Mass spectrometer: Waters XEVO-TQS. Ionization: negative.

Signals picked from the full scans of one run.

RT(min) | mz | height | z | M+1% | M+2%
0.53 | 159.079 | 6.8e6 | - | - | -
0.57 | 245.887 | 5.3e7 | - | - | -
0.57 | 245.823 | 5.0e7 | - | - | -
0.57 | 245.695 | 4.8e7 | - | - | -
0.57 | 245.759 | 4.6e7 | - | - | -
0.57 | 245.567 | 4.5e7 | - | - | -
0.57 | 246.015 | 4.5e7 | - | - | -
0.57 | 245.631 | 4.4e7 | - | - | -
0.57 | 246.079 | 4.4e7 | - | - | -
0.57 | 245.951 | 4.0e7 | - | - | -
0.57 | 245.503 | 3.7e7 | - | - | -
0.57 | 246.143 | 3.6e7 | - | - | -
0.57 | 245.439 | 3.0e7 | - | - | -
0.57 | 245.375 | 2.7e7 | - | - | -
0.57 | 246.207 | 2.6e7 | - | - | -
0.57 | 246.271 | 1.7e7 | - | - | -
0.57 | 246.335 | 1.4e7 | - | - | -
0.57 | 158.823 | 8.7e6 | - | - | -
0.57 | 158.759 | 6.9e6 | - | - | -
0.62 | 158.695 | 7.2e6 | - | - | -
0.62 | 158.567 | 6.5e6 | - | - | -
0.62 | 158.631 | 6.3e6 | - | - | -
0.66 | 239.101 | 1.1e7 | - | - | -
0.66 | 238.781 | 1.1e7 | - | - | -
0.66 | 239.165 | 9.8e6 | - | - | -
0.66 | 158.951 | 7.5e6 | - | - | -
0.66 | 158.503 | 5.4e6 | - | - | -
0.66 | 159.207 | 4.7e6 | - | - | -
0.70 | 159.015 | 7.8e6 | - | - | -
0.75 | 324.752 | 1.4e7 | - | - | -
0.75 | 324.624 | 1.4e7 | - | - | -
0.75 | 325.136 | 1.3e7 | - | - | -
0.75 | 325.008 | 1.3e7 | - | - | -
0.75 | 325.200 | 1.3e7 | - | - | -
0.75 | 324.880 | 1.3e7 | - | - | -
0.75 | 170.859 | 9.4e6 | - | - | -
0.75 | 325.393 | 9.1e6 | - | - | -
0.75 | 325.457 | 6.5e6 | - | - | -
0.75 | 171.307 | 5.0e6 | - | - | -
0.75 | 214.967 | 4.8e6 | - | - | -
